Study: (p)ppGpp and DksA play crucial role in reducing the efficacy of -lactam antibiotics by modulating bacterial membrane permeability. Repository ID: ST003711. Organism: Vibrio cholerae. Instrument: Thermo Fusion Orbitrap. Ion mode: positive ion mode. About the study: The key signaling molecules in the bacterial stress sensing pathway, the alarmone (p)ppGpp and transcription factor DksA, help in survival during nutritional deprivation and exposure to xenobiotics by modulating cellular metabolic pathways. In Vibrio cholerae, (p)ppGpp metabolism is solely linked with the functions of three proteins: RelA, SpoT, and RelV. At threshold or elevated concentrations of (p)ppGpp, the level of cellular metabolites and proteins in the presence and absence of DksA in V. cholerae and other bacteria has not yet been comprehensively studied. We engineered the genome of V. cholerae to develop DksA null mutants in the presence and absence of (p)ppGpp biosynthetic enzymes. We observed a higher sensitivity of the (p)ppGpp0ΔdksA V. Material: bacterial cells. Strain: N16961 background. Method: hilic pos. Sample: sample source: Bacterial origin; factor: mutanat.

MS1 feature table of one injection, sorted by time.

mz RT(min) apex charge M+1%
556.2754 4.07 7.4e3 - -
773.8582 4.07 6.3e3 - -
487.8726 4.07 5.8e3 - -
456.6026 4.07 5.6e3 - -
114.8928 4.10 1.0e5 - -
300.1377 4.10 2.3e4 1 21
287.7799 4.10 2.0e4 - -
484.5559 4.10 1.8e4 - -
446.2386 4.10 1.8e4 - -
429.9140 4.10 1.5e4 3 74
485.2577 4.10 1.3e4 - -
681.4839 4.10 1.3e4 - -
392.6521 4.10 1.3e4 - -
796.7844 4.10 1.0e4 - -
512.1737 4.10 9.2e3 - -
564.3380 4.10 8.4e3 - -
859.5731 4.10 7.7e3 - -
337.3143 4.10 7.5e3 - -
820.6721 4.10 6.7e3 - -
124.0870 4.10 6.7e3 - -
843.5985 4.10 6.6e3 - -
841.6013 4.10 6.4e3 - -
423.6658 4.10 6.1e3 - -
151.0965 4.10 5.8e3 - -
801.7400 4.10 5.8e3 - -
887.4547 4.10 5.4e3 - -
262.7580 4.13 5.5e4 - -
260.7609 4.13 4.9e4 - -
291.2166 4.13 4.2e4 - -
319.2844 4.13 3.6e4 - -
194.9457 4.13 2.7e4 - -
246.7840 4.13 2.4e4 - -
244.7869 4.13 2.3e4 - -
232.9016 4.13 1.8e4 - -
306.8341 4.13 1.7e4 - -
268.8783 4.13 1.6e4 - -
216.9276 4.13 1.3e4 - -
361.7125 4.13 1.3e4 - -
290.8602 4.13 1.2e4 - -
838.6434 4.13 1.2e4 - -
437.6424 4.13 1.0e4 - -
260.0878 4.13 1.0e4 - -
819.7112 4.13 1.0e4 - -
170.8544 4.13 9.6e3 - -
381.2174 4.13 9.6e3 - -
382.7642 4.13 8.9e3 - -
239.1061 4.13 8.5e3 - -
864.5282 4.13 8.4e3 - -
317.1821 4.13 7.9e3 - -
497.5983 4.13 7.5e3 - -
775.8553 4.13 7.2e3 - -
880.5025 4.13 7.0e3 - -
777.8525 4.13 6.9e3 - -
252.9043 4.13 6.5e3 - -
452.3220 4.13 6.2e3 - -
299.0541 4.13 6.1e3 - -
328.8995 4.13 5.9e3 - -
800.7787 4.13 5.7e3 - -
235.1905 4.13 5.6e3 - -
189.8900 4.13 5.6e3 - -
102.0339 4.13 5.5e3 - -
803.7372 4.13 5.5e3 - -
242.0772 4.16 3.7e4 - -
186.8283 4.16 2.8e4 - -
320.7167 4.16 2.8e4 - -
410.6233 4.16 2.7e4 - -
213.8472 4.16 1.8e4 - -
306.2639 4.16 1.3e4 - -
495.6010 4.16 1.2e4 - -
354.2851 4.16 1.1e4 - -
345.7385 4.16 1.1e4 - -
364.7927 4.16 1.1e4 - -
546.5090 4.16 1.0e4 - -
308.8317 4.16 9.6e3 - -
298.0969 4.16 9.4e3 - -
271.8059 4.16 8.8e3 - -
215.1254 4.16 8.5e3 - -
798.7816 4.16 8.1e3 - -
378.6753 4.16 7.7e3 - -
620.4415 4.16 7.4e3 - -
280.1625 4.16 7.2e3 - -
456.6968 4.16 6.4e3 - -
266.7530 4.16 6.3e3 - -
553.3691 4.16 6.0e3 - -
754.9259 4.16 5.8e3 - -
273.0484 4.19 3.9e4 - -
139.9148 4.19 2.6e4 - -
394.6493 4.19 2.5e4 - -
396.6466 4.19 1.9e4 - -
486.5532 4.19 1.7e4 - -
472.5766 4.19 1.4e4 - -
408.6261 4.19 1.3e4 - -
248.7814 4.19 1.0e4 - -
252.1806 4.19 9.2e3 - -
365.7073 4.19 8.3e3 - -
380.7667 4.19 8.3e3 - -
134.0635 4.19 8.0e3 - -
324.7116 4.19 7.4e3 - -
857.5756 4.19 7.1e3 - -
439.6397 4.19 6.9e3 - -
178.9717 4.19 6.6e3 - -
866.5255 4.19 6.5e3 - -
456.9331 4.19 6.2e3 - -
701.4095 4.19 6.1e3 - -
357.2402 4.19 5.7e3 - -
197.8733 4.19 5.7e3 - -
367.2381 4.22 2.8e4 1 32
188.8252 4.22 1.8e4 - -
322.7140 4.22 1.8e4 - -
194.1387 4.22 1.8e4 - -
363.7097 4.22 1.5e4 - -
488.5506 4.22 1.2e4 - -
359.2289 4.22 1.1e4 - -
454.6051 4.22 1.1e4 - -
505.8438 4.22 9.9e3 - -
414.6181 4.22 9.8e3 - -
503.8465 4.22 7.4e3 - -
528.5379 4.22 7.3e3 - -
511.5749 4.22 6.8e3 - -
304.7428 4.22 6.4e3 - -
269.2113 4.22 6.2e3 - -
526.5406 4.22 5.9e3 - -
579.7764 4.22 5.6e3 - -
878.5052 4.22 5.5e3 - -
415.9373 4.22 5.4e3 - -
336.6907 4.25 5.0e4 - -
114.8939 4.25 4.4e4 - -
334.6935 4.25 3.6e4 - -
338.6881 4.25 3.2e4 - -
412.6206 4.25 2.3e4 - -
355.9813 4.25 2.3e4 - -
136.0216 4.25 1.8e4 - -
340.0074 4.25 1.2e4 - -
487.2876 4.25 1.2e4 - -
560.4859 4.25 1.1e4 - -
452.6080 4.25 1.0e4 - -
421.6684 4.25 8.7e3 - -
794.7874 4.25 7.5e3 - -
259.1037 4.25 7.3e3 - -
435.6452 4.25 7.2e3 - -
196.9524 4.25 6.0e3 - -
419.6711 4.25 6.0e3 - -
226.1802 4.25 6.0e3 - -
236.9153 4.25 5.9e3 - -
694.3742 4.25 5.8e3 - -
245.0900 4.25 5.5e3 - -
487.1784 4.28 5.2e4 1 17
116.8910 4.28 1.6e4 - -
289.7772 4.28 1.5e4 - -
431.9113 4.28 1.3e4 - -
189.1234 4.28 1.2e4 - -
398.6440 4.28 9.7e3 - -
355.1363 4.28 8.0e3 - -
98.9190 4.28 7.7e3 - -
273.8032 4.28 7.1e3 - -
153.1274 4.28 6.7e3 - -
375.8867 4.28 6.6e3 - -
502.2436 4.28 6.6e3 - -
685.2036 4.28 6.4e3 - -
134.0812 4.28 6.3e3 - -
513.5723 4.28 6.3e3 - -
108.0557 4.28 6.0e3 - -
205.0859 4.28 5.8e3 - -
522.5973 4.28 5.7e3 - -
266.0748 4.31 3.4e4 - -
302.1459 4.31 2.5e4 - -
202.1438 4.31 2.4e4 - -
345.2133 4.31 1.4e4 - -
340.6854 4.31 1.4e4 - -
280.0331 4.31 1.3e4 - -
357.9786 4.31 1.0e4 - -
255.2431 4.31 8.0e3 - -
489.8697 4.31 7.1e3 - -
634.4182 4.31 6.7e3 - -
409.2716 4.31 6.6e3 - -
149.0598 4.34 1.3e4 - -
558.4885 4.34 8.7e3 - -
220.9015 4.34 8.6e3 - -
115.0875 4.34 5.4e3 - -
482.5586 4.37 1.1e4 - -
269.0994 4.37 9.8e3 - -
562.4832 4.37 8.3e3 - -
168.0906 4.37 8.1e3 - -
254.9304 4.37 6.5e3 - -
636.4158 4.37 6.3e3 - -
539.8097 4.37 5.9e3 - -
470.5792 4.40 2.5e4 - -
346.1974 4.40 1.3e4 - -
555.7833 4.40 1.0e4 - -
380.1818 4.40 7.5e3 - -
323.2986 4.40 6.8e3 - -
316.1868 4.40 6.7e3 - -
692.3770 4.40 6.7e3 - -
215.8447 4.40 6.4e3 - -
130.0863 4.40 5.8e3 - -
473.2647 4.43 8.5e4 - -
376.2595 4.43 3.2e4 - -
402.2124 4.43 3.0e4 - -
468.5819 4.43 2.3e4 - -
263.1391 4.43 2.2e4 - -
